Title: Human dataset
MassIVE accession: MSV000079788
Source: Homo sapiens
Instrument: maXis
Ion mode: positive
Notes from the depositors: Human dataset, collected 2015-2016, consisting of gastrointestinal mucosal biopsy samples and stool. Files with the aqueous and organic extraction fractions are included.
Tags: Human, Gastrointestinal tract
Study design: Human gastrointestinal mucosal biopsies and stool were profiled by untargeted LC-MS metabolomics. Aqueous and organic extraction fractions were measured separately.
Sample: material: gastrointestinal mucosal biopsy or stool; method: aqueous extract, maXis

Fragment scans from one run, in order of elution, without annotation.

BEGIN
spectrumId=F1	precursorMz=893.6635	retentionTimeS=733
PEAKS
893.6631 [1000],
890.5246 [45],
302.2831 [18],
891.5374 [15],
213.2213 [13],
696.4460 [10],
638.1494 [10],
133.1114 [9],
177.1105 [9],
689.8260 [9],
746.3951 [9],
376.2771 [8],
523.2897 [8],
131.1100 [8],
240.1572 [8],
891.0197 [8],
136.1094 [8],
542.3071 [8],
616.1923 [8],
205.1238 [8],
110.0721 [8],
113.1337 [8]
END

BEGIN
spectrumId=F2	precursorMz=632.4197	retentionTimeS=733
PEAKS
632.4188 [1000],
630.4046 [204],
573.3940 [182],
460.2721 [172],
572.3994 [160],
520.2969 [133],
521.2874 [85],
461.2725 [83],
346.1227 [80],
458.2534 [70],
518.2758 [69],
503.2793 [63],
401.1996 [59],
414.3083 [58],
570.3874 [58],
222.9375 [53],
307.1433 [53],
629.4751 [53],
111.0817 [52],
395.2457 [52],
520.3471 [52],
300.7393 [50]
END

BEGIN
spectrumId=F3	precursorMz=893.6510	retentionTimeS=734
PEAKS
893.6516 [1000],
890.5218 [30],
891.5217 [28],
213.2184 [13],
831.5275 [11],
889.5197 [11],
302.2815 [10],
678.3740 [8],
879.0800 [8],
833.0001 [8],
157.1179 [8],
163.9044 [8],
689.4200 [8],
597.3291 [7],
156.1800 [7],
228.2367 [7],
341.3046 [7],
183.1236 [7],
342.2564 [7],
384.2101 [7],
760.4123 [7],
111.0802 [7]
END

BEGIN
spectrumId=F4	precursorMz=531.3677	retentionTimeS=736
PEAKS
531.3671 [1000],
333.1866 [178],
505.3492 [61],
377.2112 [56],
289.1669 [53],
474.9764 [49],
113.1344 [46],
331.2447 [44],
95.0810 [43],
529.4167 [43],
389.2501 [41],
89.0578 [40],
177.1162 [39],
273.1683 [38],
144.9862 [37],
363.7014 [36],
366.9307 [36],
247.0319 [35],
255.1612 [34],
349.0192 [34],
485.7938 [33],
111.0698 [33]
END

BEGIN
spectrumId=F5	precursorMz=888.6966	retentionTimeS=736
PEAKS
213.2183 [1000],
133.0880 [568],
301.2724 [568],
117.0912 [543],
257.2448 [447],
888.6896 [414],
169.1966 [371],
177.1063 [343],
258.2525 [303],
285.2773 [296],
447.3643 [296],
329.3026 [279],
241.2539 [264],
831.5071 [250],
265.1673 [236],
157.1280 [229],
686.4592 [229],
801.4985 [229],
111.1305 [225],
161.1163 [225],
701.2452 [225],
147.1021 [221]
END

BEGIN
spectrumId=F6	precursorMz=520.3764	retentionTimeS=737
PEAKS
289.1572 [1000],
333.1872 [514],
389.2167 [425],
385.2527 [308],
399.2678 [234],
334.1880 [221],
300.9688 [217],
331.1737 [213],
447.2499 [213],
438.1184 [206],
273.1645 [200],
477.2767 [197],
340.0428 [178],
386.2556 [178],
179.0024 [161],
139.0735 [158],
429.2723 [158],
474.3095 [158],
421.2394 [156],
505.3228 [154],
270.9525 [152],
315.7653 [147]
END

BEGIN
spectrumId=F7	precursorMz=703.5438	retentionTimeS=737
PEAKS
703.5426 [1000],
184.0761 [13],
175.1380 [12],
337.1697 [12],
373.2271 [11],
339.1847 [10],
284.8074 [10],
699.9928 [9],
648.2544 [9],
678.5357 [9],
302.1519 [9],
125.0037 [9],
185.1173 [9],
328.2401 [9],
458.2647 [9],
355.3066 [9],
389.1926 [9],
359.2441 [8],
166.0673 [8],
282.1334 [8],
143.1251 [8],
195.0676 [8]
END

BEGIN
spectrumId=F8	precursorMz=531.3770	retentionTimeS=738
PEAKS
531.3775 [1000],
333.1953 [121],
289.1650 [93],
399.2843 [71],
447.2994 [60],
166.1006 [53],
320.8453 [49],
257.2558 [48],
140.8300 [47],
197.2363 [47],
187.9816 [43],
529.3275 [43],
159.0099 [42],
265.1585 [42],
329.2526 [42],
314.9833 [41],
279.2096 [41],
413.3152 [41],
135.1077 [40],
184.0775 [40],
149.1369 [39],
254.9432 [39]
END

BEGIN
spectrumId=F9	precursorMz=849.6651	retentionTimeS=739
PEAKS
849.6649 [1000],
184.0807 [13],
257.2627 [11],
515.4295 [9],
214.2025 [8],
596.2160 [8],
841.9671 [7],
499.0447 [7],
766.0385 [6],
746.8221 [6],
625.2313 [6],
721.8827 [6],
676.4604 [6],
471.4742 [6],
847.2428 [6],
92.9587 [6],
141.1647 [6],
286.2939 [6],
301.2843 [6],
402.1612 [6],
282.2988 [6],
381.2959 [6]
END

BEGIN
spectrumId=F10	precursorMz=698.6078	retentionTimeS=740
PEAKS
257.2592 [1000],
315.3003 [680],
184.0830 [628],
129.0971 [621],
285.2940 [502],
117.0968 [442],
258.2651 [416],
288.1698 [409],
286.2974 [390],
334.1700 [346],
169.2044 [301],
417.2406 [294],
202.8424 [282],
178.1323 [275],
242.2738 [275],
175.1458 [271],
241.2614 [260],
147.1077 [257],
229.1492 [253],
369.9505 [253],
653.4971 [253],
177.1190 [245]
END

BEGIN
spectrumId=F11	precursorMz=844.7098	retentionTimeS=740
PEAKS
257.2571 [1000],
169.2018 [523],
177.1210 [506],
844.7108 [498],
213.2305 [453],
301.2897 [423],
133.0919 [398],
131.1152 [368],
329.3215 [336],
175.1400 [296],
184.0787 [283],
178.1218 [270],
198.2457 [251],
285.2909 [249],
89.0610 [230],
149.1243 [215],
291.2254 [211],
235.1623 [208],
661.6307 [204],
345.3196 [189],
161.1269 [179],
221.1488 [162]
END

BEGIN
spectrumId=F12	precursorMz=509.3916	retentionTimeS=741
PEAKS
509.3920 [1000],
289.1837 [57],
505.3827 [55],
433.2742 [52],
113.1450 [48],
331.2385 [48],
301.3236 [47],
303.1656 [47],
269.9471 [45],
319.1536 [44],
229.1979 [43],
507.2409 [43],
162.9182 [42],
133.9857 [40],
246.9285 [40],
353.9423 [40],
155.0238 [38],
277.1834 [38],
291.1862 [38],
399.2982 [38],
142.9453 [38],
262.8614 [38]
END

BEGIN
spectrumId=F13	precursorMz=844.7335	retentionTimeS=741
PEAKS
177.1237 [1000],
257.2670 [973],
844.7324 [690],
184.0900 [608],
169.2110 [548],
285.2997 [527],
258.2734 [500],
133.0957 [491],
175.1454 [473],
403.3673 [410],
213.2353 [361],
301.2950 [352],
330.3340 [253],
303.3109 [226],
404.3810 [226],
767.4088 [223],
496.0837 [220],
320.2483 [217],
127.1550 [214],
104.0487 [208],
663.6692 [208],
131.1161 [202]
END

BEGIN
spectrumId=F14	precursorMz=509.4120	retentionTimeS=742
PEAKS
509.4123 [1000],
289.1985 [138],
447.3514 [85],
142.9520 [76],
385.3006 [76],
413.3253 [76],
505.3918 [70],
333.2220 [64],
403.2807 [55],
378.2601 [53],
257.2166 [51],
161.1327 [50],
173.1034 [50],
390.2947 [50],
248.0886 [48],
328.8765 [48],
175.1126 [47],
314.8369 [46],
334.2335 [45],
399.3111 [45],
443.8279 [45],
157.1258 [45]
END

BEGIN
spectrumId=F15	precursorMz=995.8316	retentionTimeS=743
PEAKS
995.8314 [1000],
322.0592 [29],
530.2492 [29],
980.2920 [26],
221.1734 [25],
732.1192 [23],
903.2661 [23],
930.2477 [23],
179.1472 [22],
117.1004 [22],
133.0993 [22],
756.6599 [22],
331.0611 [21],
418.2634 [20],
603.7195 [20],
461.2495 [20],
593.2882 [20],
297.3079 [19],
353.8619 [19],
524.4801 [19],
284.8466 [19],
495.2745 [19]
END

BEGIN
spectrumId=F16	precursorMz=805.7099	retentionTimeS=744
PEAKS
805.7117 [1000],
184.0982 [101],
339.3249 [22],
684.5441 [20],
254.1779 [19],
264.3011 [18],
471.5387 [17],
802.7758 [17],
486.8382 [16],
801.7717 [15],
302.3163 [14],
133.1165 [14],
135.1101 [14],
187.0515 [14],
751.4333 [14],
626.0590 [13],
275.9379 [13],
627.8708 [13],
323.1278 [13],
331.2359 [13],
338.9466 [13],
536.7966 [13]
END

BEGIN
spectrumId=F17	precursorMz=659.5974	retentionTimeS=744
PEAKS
659.5952 [1000],
600.5121 [35],
656.0336 [34],
221.1094 [30],
601.5031 [22],
274.2663 [19],
580.7805 [19],
347.0867 [18],
548.4843 [18],
166.1104 [17],
276.1956 [17],
405.1774 [17],
548.4078 [17],
250.0934 [16],
213.0424 [16],
254.1842 [16],
325.0890 [16],
175.0145 [16],
180.8961 [16],
309.2826 [15],
573.8694 [15],
420.7618 [15]
END

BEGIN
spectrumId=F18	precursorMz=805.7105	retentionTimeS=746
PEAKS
805.7113 [1000],
184.0985 [19],
476.4680 [11],
134.1105 [8],
111.1339 [8],
605.6166 [8],
213.0707 [8],
329.3463 [8],
803.6115 [8],
180.8906 [7],
709.2813 [7],
197.2517 [7],
273.1414 [7],
465.3988 [7],
799.5781 [7],
706.2510 [7],
436.4407 [7],
505.3937 [7],
541.9023 [7],
297.2599 [7],
502.3639 [7],
302.3473 [6]
END

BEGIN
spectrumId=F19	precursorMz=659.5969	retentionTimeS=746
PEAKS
659.5967 [1000],
600.4951 [34],
656.0459 [28],
376.2274 [27],
321.2815 [24],
177.1299 [20],
656.5493 [20],
459.4185 [20],
493.4394 [19],
133.1027 [19],
384.8126 [18],
488.3653 [18],
614.4985 [18],
347.3459 [18],
572.7269 [18],
598.9866 [18],
261.9438 [18],
482.3831 [18],
577.9336 [18],
232.1619 [17],
238.1028 [17],
293.2095 [17]
END

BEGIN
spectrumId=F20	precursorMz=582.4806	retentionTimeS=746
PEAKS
582.4830 [1000],
377.2640 [82],
289.1960 [69],
558.0909 [67],
281.0665 [54],
375.2473 [49],
399.3284 [49],
257.2836 [48],
199.1519 [47],
301.1761 [47],
128.9568 [46],
146.1141 [46],
472.1387 [46],
336.2364 [45],
409.3054 [45],
322.0565 [44],
127.0900 [44],
139.0550 [43],
268.1249 [43],
134.1045 [42],
339.3785 [42],
184.0539 [41]
END

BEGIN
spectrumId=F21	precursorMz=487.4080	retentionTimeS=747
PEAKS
487.4081 [1000],
420.7698 [163],
485.4048 [114],
227.0893 [100],
341.2010 [99],
384.1733 [89],
341.3589 [83],
118.9898 [82],
189.0211 [80],
162.9270 [77],
178.9256 [75],
400.7678 [75],
125.9920 [74],
372.3237 [74],
111.1269 [73],
247.8725 [73],
333.2347 [73],
438.3698 [73],
113.1478 [71],
213.0742 [71],
299.0931 [71],
344.2149 [71]
END

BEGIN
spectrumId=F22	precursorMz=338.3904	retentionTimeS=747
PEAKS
135.1352 [1000],
338.3890 [752],
149.1527 [674],
114.1071 [513],
125.1127 [501],
97.1134 [496],
107.1011 [496],
303.3471 [480],
163.1699 [474],
111.0951 [457],
139.1312 [447],
121.1173 [409],
321.3599 [385],
177.1880 [377],
109.1164 [358],
111.1316 [344],
97.0787 [315],
100.0891 [248],
128.1246 [240],
198.2138 [240],
296.3696 [230],
320.3773 [216]
END

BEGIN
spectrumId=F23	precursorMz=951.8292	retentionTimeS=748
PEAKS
951.8297 [1000],
284.8566 [20],
556.8989 [13],
636.4203 [13],
833.9282 [13],
302.3198 [12],
948.9827 [12],
136.1247 [12],
948.8132 [12],
178.1376 [12],
930.8373 [12],
947.8746 [12],
569.2764 [11],
158.0312 [11],
166.1184 [11],
292.1462 [11],
155.2051 [10],
173.1366 [10],
219.1537 [10],
360.3875 [10],
520.3512 [10],
898.4187 [10]
END

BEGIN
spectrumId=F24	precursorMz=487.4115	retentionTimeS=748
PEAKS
487.4098 [1000],
162.9342 [103],
447.3234 [103],
144.0984 [95],
221.1150 [95],
427.3620 [94],
117.1070 [92],
321.9084 [92],
302.1484 [88],
371.3140 [84],
403.7560 [84],
133.1034 [83],
264.9297 [83],
485.3889 [83],
485.5415 [83],
332.8676 [80],
191.0841 [79],
425.7819 [79],
480.2617 [79],
245.9870 [77],
275.1407 [77],
322.0760 [77]
END

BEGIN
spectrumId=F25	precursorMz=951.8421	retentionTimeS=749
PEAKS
951.8422 [1000],
117.1086 [27],
178.1427 [22],
221.1802 [15],
944.3781 [15],
598.0497 [15],
142.9596 [13],
146.9397 [13],
932.6732 [13],
445.3481 [13],
694.6061 [13],
175.0651 [12],
426.4157 [12],
932.9525 [12],
949.9332 [12],
251.2091 [12],
488.9066 [12],
723.8540 [12],
369.4102 [12],
393.3469 [12],
524.7846 [12],
771.0881 [11]
END

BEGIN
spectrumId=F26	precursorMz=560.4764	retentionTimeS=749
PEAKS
560.4740 [1000],
557.5259 [276],
558.5289 [163],
111.1374 [72],
289.2088 [64],
133.1052 [55],
390.3184 [53],
333.2413 [48],
334.2422 [46],
195.0991 [45],
558.3901 [42],
307.1455 [38],
159.0020 [38],
339.8942 [38],
117.1099 [35],
313.2515 [35],
395.2865 [35],
558.6485 [35],
99.0989 [35],
138.1146 [35],
290.2050 [35],
403.1827 [35]
END

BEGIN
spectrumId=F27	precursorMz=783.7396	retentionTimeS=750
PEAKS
184.1018 [1000],
169.2212 [333],
213.2584 [314],
302.8718 [135],
191.1539 [129],
134.1140 [121],
301.3595 [117],
721.5934 [117],
85.1166 [110],
118.1134 [109],
432.7690 [107],
133.1282 [106],
185.1021 [106],
127.1677 [101],
133.1075 [101],
108.9831 [100],
393.2340 [98],
451.4053 [98],
329.3446 [96],
117.1060 [95],
301.3188 [95],
781.3397 [95]
END

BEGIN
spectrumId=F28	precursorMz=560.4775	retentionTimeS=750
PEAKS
560.4771 [1000],
557.5230 [130],
333.2413 [130],
558.5248 [89],
505.4054 [57],
334.2450 [51],
557.9692 [51],
399.3255 [43],
331.2541 [42],
395.9244 [37],
393.7993 [37],
337.8790 [36],
471.4082 [35],
390.3158 [34],
217.9320 [34],
378.2781 [34],
331.8839 [33],
345.2968 [33],
253.1893 [33],
283.0048 [33],
487.4281 [32],
160.9032 [32]
END

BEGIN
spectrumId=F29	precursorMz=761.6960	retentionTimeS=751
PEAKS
761.6953 [1000],
184.1020 [605],
758.6465 [72],
185.1063 [50],
758.1395 [50],
759.1548 [48],
577.6188 [29],
293.2737 [26],
579.6221 [26],
358.9075 [25],
759.6445 [24],
319.8344 [23],
163.1782 [22],
175.1630 [22],
140.1009 [21],
505.4051 [21],
287.3336 [21],
692.4933 [21],
269.1997 [20],
759.5948 [20],
509.3051 [20],
575.6135 [19]
END

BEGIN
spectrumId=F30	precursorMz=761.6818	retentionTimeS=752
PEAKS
761.6812 [1000],
184.0994 [441],
758.1259 [42],
185.1023 [38],
758.6218 [34],
759.6233 [19],
759.1328 [18],
183.8552 [18],
177.1731 [16],
150.1989 [16],
119.1096 [15],
193.0069 [15],
162.0169 [14],
283.2049 [13],
687.1296 [13],
633.1246 [13],
758.2527 [13],
190.9336 [13],
374.3844 [12],
577.6116 [12],
99.0025 [12],
165.9831 [12]
END

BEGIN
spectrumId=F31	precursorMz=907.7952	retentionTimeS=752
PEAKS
907.7963 [1000],
301.3162 [21],
306.0237 [17],
903.8547 [14],
235.2293 [14],
890.1138 [14],
905.6607 [13],
904.7395 [13],
101.0862 [13],
321.2239 [13],
351.2970 [13],
475.2388 [13],
531.5247 [13],
173.0537 [12],
398.9055 [12],
390.8353 [12],
437.8810 [12],
179.1430 [12],
861.8445 [12],
203.8880 [11],
718.1323 [11],
747.1053 [11]
END

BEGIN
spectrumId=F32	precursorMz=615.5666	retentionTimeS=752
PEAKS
615.5663 [1000],
612.5074 [32],
139.0534 [31],
133.1240 [31],
506.4290 [29],
605.4141 [26],
533.1988 [25],
279.1947 [24],
613.0044 [24],
422.6701 [24],
171.0199 [23],
383.2364 [23],
466.7057 [23],
337.1426 [23],
565.8475 [23],
594.2311 [23],
612.9158 [23],
156.1277 [22],
222.0145 [22],
560.4744 [22],
340.2156 [22],
369.2597 [22]
END

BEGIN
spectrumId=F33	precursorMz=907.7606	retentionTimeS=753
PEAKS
907.7603 [1000],
306.0154 [15],
904.8179 [13],
82.0498 [11],
705.3862 [11],
715.4955 [11],
846.6459 [11],
906.0618 [11],
131.1245 [11],
184.0936 [10],
830.5911 [10],
892.9090 [10],
355.2019 [10],
330.3600 [10],
658.5942 [10],
149.0621 [9],
285.3149 [9],
739.6014 [9],
127.1594 [9],
291.2008 [9],
294.2379 [9],
753.6202 [9]
END

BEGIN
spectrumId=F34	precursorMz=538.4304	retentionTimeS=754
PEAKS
538.4292 [1000],
505.3782 [92],
289.1877 [82],
399.3056 [59],
184.0905 [56],
247.0757 [55],
229.9359 [51],
393.2538 [51],
318.0161 [48],
201.0372 [46],
215.1434 [45],
333.2149 [44],
191.9979 [43],
470.9824 [43],
434.3016 [41],
170.2055 [40],
294.9885 [40],
133.0986 [39],
169.2111 [39],
226.9883 [39],
307.0103 [39],
413.3341 [39]
END

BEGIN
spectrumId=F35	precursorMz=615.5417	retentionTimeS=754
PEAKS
615.5438 [1000],
612.4871 [86],
611.9904 [64],
612.9747 [60],
101.0662 [55],
243.1109 [53],
243.2132 [53],
348.9395 [52],
326.9257 [51],
326.2826 [49],
399.9739 [49],
187.0720 [47],
177.1024 [46],
163.1052 [45],
450.6711 [45],
161.1487 [43],
349.7457 [43],
523.9725 [43],
293.1239 [41],
487.7290 [41],
540.0707 [41],
210.1086 [39]
END

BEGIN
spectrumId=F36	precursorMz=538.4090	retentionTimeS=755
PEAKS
538.4097 [1000],
289.1767 [94],
535.3615 [83],
312.1783 [74],
377.2399 [56],
333.2095 [49],
515.3975 [47],
461.3294 [46],
395.1141 [44],
399.2946 [44],
428.3279 [41],
237.9103 [40],
309.0254 [40],
523.7571 [40],
286.9751 [39],
334.9940 [39],
343.0324 [39],
324.9752 [38],
341.9435 [37],
368.7113 [37],
155.1879 [37],
331.2394 [37]
END

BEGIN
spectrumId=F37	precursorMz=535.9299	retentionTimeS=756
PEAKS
289.1787 [1000],
345.2118 [569],
221.1537 [500],
169.0417 [427],
144.0882 [418],
179.0506 [409],
505.3721 [396],
413.3116 [366],
385.2873 [358],
433.2664 [349],
226.1717 [336],
184.0348 [328],
389.2753 [319],
177.1274 [315],
301.3062 [315],
447.3276 [315],
403.2510 [310],
468.3838 [297],
187.1654 [293],
285.2838 [293],
377.2361 [293],
173.1159 [289]
END

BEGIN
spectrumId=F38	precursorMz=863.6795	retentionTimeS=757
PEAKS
863.6793 [1000],
461.6669 [35],
186.0839 [26],
748.2014 [24],
240.8461 [23],
170.9929 [22],
601.7465 [22],
589.9509 [21],
184.0782 [21],
518.2712 [21],
733.7812 [21],
361.3484 [21],
516.3226 [20],
688.1106 [19],
205.2044 [19],
684.7098 [19],
181.1628 [18],
459.2910 [18],
797.4819 [18],
210.9937 [17],
310.0024 [17],
347.1286 [17]
END

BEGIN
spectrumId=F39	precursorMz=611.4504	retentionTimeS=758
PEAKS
611.4493 [1000],
377.2345 [159],
164.9314 [107],
325.0194 [104],
332.2842 [102],
484.6881 [102],
164.0977 [99],
375.2218 [94],
475.3270 [94],
159.1503 [90],
433.2581 [90],
133.0932 [85],
158.9693 [85],
212.0605 [85],
89.0636 [83],
500.6866 [83],
351.8331 [82],
214.2342 [79],
307.1845 [78],
327.2415 [78],
329.2619 [78],
498.7687 [78]
END

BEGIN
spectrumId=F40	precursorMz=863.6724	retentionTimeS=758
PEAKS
863.6721 [1000],
162.9134 [17],
729.0547 [17],
675.6643 [16],
548.1772 [15],
860.6098 [15],
133.0892 [14],
213.2226 [14],
233.1663 [14],
330.3116 [14],
285.8269 [13],
351.2621 [13],
813.4058 [13],
619.3488 [13],
184.0919 [13],
760.4291 [13],
222.0176 [13],
296.9323 [13],
363.3089 [13],
643.1956 [12],
284.8230 [12],
490.0176 [12]
END

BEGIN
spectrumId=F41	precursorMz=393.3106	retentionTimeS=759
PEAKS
393.3108 [1000],
170.9991 [202],
199.0409 [198],
199.0037 [151],
281.1809 [151],
167.0389 [135],
184.9938 [134],
203.0266 [132],
174.9936 [125],
185.0155 [120],
211.9197 [108],
146.1063 [104],
173.0172 [97],
159.0330 [95],
285.1787 [95],
145.0267 [94],
227.0693 [94],
223.1119 [93],
317.8712 [93],
189.0116 [91],
116.9761 [90],
158.9974 [88]
END

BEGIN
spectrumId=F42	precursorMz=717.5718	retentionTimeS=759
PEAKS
717.5731 [1000],
184.0779 [62],
406.1932 [24],
546.0663 [23],
221.2186 [22],
480.7946 [21],
165.0629 [21],
337.2237 [21],
505.1996 [20],
142.9401 [20],
330.6635 [20],
368.7242 [20],
228.2420 [19],
465.2445 [19],
212.2382 [19],
141.1750 [19],
342.2542 [18],
337.8997 [17],
701.5652 [17],
197.1368 [16],
620.8734 [16],
694.1088 [16]
END

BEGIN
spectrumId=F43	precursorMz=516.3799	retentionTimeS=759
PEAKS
516.3786 [1000],
333.2000 [103],
447.3101 [64],
207.0719 [61],
133.0915 [51],
310.0662 [50],
301.1600 [49],
372.0639 [48],
194.0261 [46],
295.2321 [46],
512.9631 [46],
190.9896 [45],
472.2465 [45],
219.1804 [44],
176.9912 [43],
482.0899 [43],
266.0286 [43],
322.3237 [43],
413.2973 [43],
258.2628 [41],
431.3783 [41],
161.1255 [41]
END

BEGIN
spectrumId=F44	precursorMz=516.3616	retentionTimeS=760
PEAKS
516.3646 [1000],
333.1839 [101],
133.0874 [91],
487.3673 [72],
273.1957 [67],
281.3043 [66],
471.6892 [63],
156.0756 [62],
177.1081 [62],
166.0899 [61],
301.1558 [58],
273.1661 [57],
322.0013 [57],
181.0261 [55],
334.2238 [55],
457.3124 [55],
136.0589 [53],
331.1720 [53],
236.0530 [51],
157.0057 [50],
513.3690 [50],
123.1196 [49]
END

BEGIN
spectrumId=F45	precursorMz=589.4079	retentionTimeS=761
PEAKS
589.4069 [1000],
563.3693 [124],
333.1843 [89],
381.3088 [70],
444.9594 [65],
315.2670 [58],
127.0948 [57],
177.1160 [57],
133.0866 [56],
405.1892 [56],
125.0904 [55],
257.9978 [55],
558.0214 [54],
583.1650 [52],
486.9111 [50],
314.2197 [50],
357.2250 [50],
197.2272 [48],
443.2997 [48],
420.9114 [47],
137.1345 [46],
214.9814 [46]
END

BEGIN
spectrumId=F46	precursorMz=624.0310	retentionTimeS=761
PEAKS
622.0281 [1000],
540.0048 [128],
477.9865 [55],
393.9702 [41],
475.9921 [38],
558.0165 [34],
413.9738 [30],
331.9526 [26],
455.9869 [25],
624.0326 [23],
351.9585 [21]
END

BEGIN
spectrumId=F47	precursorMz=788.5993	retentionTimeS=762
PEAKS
184.0700 [1000],
605.5378 [203],
787.0281 [102],
786.5294 [93],
185.0731 [84],
606.5426 [71],
265.2438 [49],
788.6019 [44],
339.2841 [33],
603.5270 [28],
135.1170 [24],
186.0744 [23],
786.6196 [22]
END

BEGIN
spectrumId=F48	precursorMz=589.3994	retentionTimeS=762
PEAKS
589.3989 [1000],
545.4246 [106],
447.3077 [84],
455.9758 [82],
333.1813 [81],
377.2083 [81],
487.3234 [81],
389.0346 [76],
91.9609 [67],
464.5172 [65],
301.1994 [64],
432.3056 [64],
334.1730 [63],
389.2072 [63],
248.1787 [62],
558.0134 [61],
253.0688 [59],
250.1789 [58],
495.7284 [58],
165.0898 [57],
409.0170 [57],
160.1094 [56]
END

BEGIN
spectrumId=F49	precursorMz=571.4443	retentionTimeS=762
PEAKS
571.4423 [1000],
486.1230 [112],
141.1227 [98],
568.8849 [90],
439.0726 [86],
316.0320 [85],
522.1200 [85],
363.0019 [82],
92.8895 [81],
177.0127 [81],
151.1168 [78],
181.0475 [78],
186.1375 [78],
207.0653 [78],
245.0759 [78],
133.0799 [76],
345.8049 [76],
320.9094 [75],
482.6583 [75],
132.1140 [74],
375.1910 [74],
164.9251 [71]
END

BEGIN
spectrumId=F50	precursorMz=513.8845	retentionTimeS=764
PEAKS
403.2009 [1000],
426.8667 [954],
291.0787 [908],
325.2596 [828],
301.2771 [816],
510.3911 [805],
282.8205 [782],
296.8599 [782],
291.8672 [759],
347.1465 [747],
244.9370 [724],
269.1537 [713],
178.0090 [690],
265.1446 [678],
333.1898 [678],
421.2426 [678],
259.1649 [655],
117.0861 [644],
177.1137 [644],
197.0378 [644],
447.2793 [644],
198.9397 [632]
END

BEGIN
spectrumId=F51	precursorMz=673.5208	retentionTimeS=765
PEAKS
673.5223 [1000],
393.2938 [67],
562.3248 [50],
394.2914 [45],
416.9415 [38],
617.4785 [38],
191.9070 [35],
310.0028 [35],
177.1190 [35],
388.7397 [33],
555.2266 [33],
151.0071 [33],
407.2894 [33],
411.2705 [32],
325.1772 [31],
343.3131 [31],
348.7151 [31],
193.1371 [30],
441.9883 [29],
548.9216 [29],
302.1541 [29],
350.7335 [29]
END

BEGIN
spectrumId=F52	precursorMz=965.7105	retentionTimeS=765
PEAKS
965.7096 [1000],
963.4648 [28],
237.0869 [26],
149.0423 [23],
963.7578 [23],
158.9698 [23],
176.0624 [23],
495.1576 [23],
602.1297 [22],
219.1553 [21],
201.0621 [21],
556.7029 [21],
257.2507 [21],
674.9882 [21],
545.5922 [20],
602.8518 [20],
688.4819 [20],
876.6077 [20],
936.0767 [20],
285.2694 [19],
155.1782 [19],
284.1559 [19]
END

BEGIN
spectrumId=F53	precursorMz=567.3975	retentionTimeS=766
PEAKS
567.3965 [1000],
377.2167 [82],
289.1684 [67],
427.3105 [54],
165.1259 [52],
208.9569 [52],
201.0452 [51],
563.3716 [51],
557.4114 [48],
131.0037 [47],
459.3344 [46],
565.3707 [46],
182.0898 [45],
205.9335 [45],
113.1239 [44],
270.1528 [44],
339.0102 [44],
343.2137 [44],
109.0762 [44],
512.0452 [43],
241.0451 [42],
273.8899 [42]
END

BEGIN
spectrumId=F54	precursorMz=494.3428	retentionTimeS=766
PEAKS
494.3420 [1000],
184.8874 [294],
491.3015 [246],
393.2895 [234],
282.9401 [217],
453.8364 [214],
285.9809 [206],
272.9657 [203],
173.1026 [200],
233.8945 [197],
185.0117 [191],
332.9935 [191],
129.0706 [186],
157.0760 [183],
286.9868 [180],
116.9855 [177],
245.9145 [177],
133.0918 [174],
158.9602 [174],
174.8619 [174],
139.0716 [171],
213.2134 [171]
END

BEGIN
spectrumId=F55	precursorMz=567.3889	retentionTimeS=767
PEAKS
567.3887 [1000],
289.1585 [83],
155.1810 [53],
431.2786 [51],
253.0317 [45],
179.1194 [44],
340.1811 [43],
377.2075 [43],
111.9541 [42],
483.3501 [40],
255.9203 [40],
187.0097 [39],
329.2968 [38],
378.2130 [38],
446.2841 [38],
473.3772 [38],
208.9911 [38],
273.1660 [38],
201.0198 [37],
380.0631 [37],
255.1482 [36],
399.2644 [36]
END

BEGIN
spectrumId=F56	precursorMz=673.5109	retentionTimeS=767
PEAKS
673.5131 [1000],
393.2947 [55],
334.9806 [46],
303.0350 [46],
241.1191 [44],
157.9991 [43],
377.0661 [41],
164.9193 [39],
259.9683 [39],
543.0893 [37],
544.3268 [37],
190.8978 [36],
314.8751 [36],
368.8053 [36],
429.8392 [36],
136.1128 [34],
367.7296 [34],
657.4121 [34],
567.4488 [34],
284.8056 [33],
344.3107 [33],
390.2365 [33]
END

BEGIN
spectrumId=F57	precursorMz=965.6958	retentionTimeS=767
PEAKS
965.6964 [1000],
195.1201 [45],
125.1334 [37],
847.5090 [35],
643.9908 [34],
445.1258 [33],
528.7100 [33],
962.7231 [31],
220.1624 [31],
642.0099 [31],
888.7782 [30],
922.6050 [30],
347.9273 [29],
373.3311 [29],
644.1522 [29],
216.2251 [29],
963.6238 [28],
495.5526 [28],
509.0870 [28],
740.1058 [28],
184.8847 [27],
783.8929 [27]
END

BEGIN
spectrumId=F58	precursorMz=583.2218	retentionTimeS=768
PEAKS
583.2225 [1000],
393.2953 [34],
184.0675 [31],
362.1421 [28],
335.0190 [26],
264.7970 [25],
301.0302 [25],
284.8129 [24],
237.0798 [24],
442.1423 [24],
147.0479 [23],
134.9969 [23],
558.0034 [23],
563.0262 [23],
165.1236 [22],
440.1342 [22],
460.6767 [22],
482.1373 [22],
483.5878 [21],
340.1539 [21],
464.5630 [21],
143.0972 [20]
END

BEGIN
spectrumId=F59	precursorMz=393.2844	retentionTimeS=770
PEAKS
149.0189 [1000],
393.2853 [275],
150.0271 [175],
115.9604 [173],
170.9934 [173],
331.1660 [153],
158.9882 [130],
128.9812 [114],
322.1490 [108],
167.0299 [104],
204.1539 [104],
148.0106 [102],
117.9552 [95],
328.1957 [95],
184.0646 [93],
217.2018 [93],
142.9975 [92],
154.0242 [90],
184.8836 [90],
294.0696 [90],
349.1833 [90],
67.9610 [89]
END

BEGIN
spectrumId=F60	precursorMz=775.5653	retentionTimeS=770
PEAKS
775.5647 [1000],
184.0664 [367],
339.2732 [56],
185.0669 [50],
505.3217 [47],
436.2267 [46],
593.6543 [43],
445.7141 [41],
84.9413 [40],
296.0157 [39],
97.0999 [36],
540.1336 [36],
773.5029 [36],
347.9883 [36],
683.8943 [36],
184.8843 [34],
285.2639 [33],
404.3098 [33],
327.2062 [33],
387.6898 [32],
524.1680 [32],
685.9075 [32]
END

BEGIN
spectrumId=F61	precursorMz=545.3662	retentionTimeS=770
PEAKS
545.3641 [1000],
385.2460 [126],
177.1109 [111],
447.2833 [98],
250.9639 [84],
163.0736 [83],
542.4042 [78],
351.0131 [70],
199.0233 [68],
389.2569 [68],
137.0863 [67],
238.8488 [67],
239.9529 [67],
265.1267 [67],
399.2498 [66],
121.0999 [65],
305.0919 [64],
333.1729 [61],
276.2253 [60],
155.0746 [59],
212.8733 [59],
263.0981 [59]
END

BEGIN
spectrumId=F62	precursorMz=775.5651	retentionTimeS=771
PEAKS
775.5656 [1000],
184.0670 [294],
185.0725 [66],
159.1329 [43],
339.2759 [42],
773.4966 [42],
162.9108 [31],
662.6817 [31],
121.1019 [29],
691.4682 [29],
773.5800 [28],
179.0659 [28],
610.6524 [27],
181.7973 [27],
157.0959 [25],
155.0101 [24],
331.2023 [24],
109.0957 [24],
123.0742 [24],
473.1273 [24],
629.8193 [24],
772.1539 [24]
END

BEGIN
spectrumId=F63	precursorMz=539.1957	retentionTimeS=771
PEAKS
539.1960 [1000],
236.1199 [84],
368.6695 [69],
101.0409 [68],
483.9061 [66],
536.1452 [66],
342.9933 [64],
310.3084 [63],
257.9680 [62],
174.9734 [61],
157.1183 [61],
168.0345 [61],
244.1960 [60],
331.7994 [60],
404.6897 [60],
416.7421 [60],
365.9875 [58],
147.0401 [57],
235.9211 [57],
254.1290 [56],
274.9418 [56],
275.8852 [56]
END
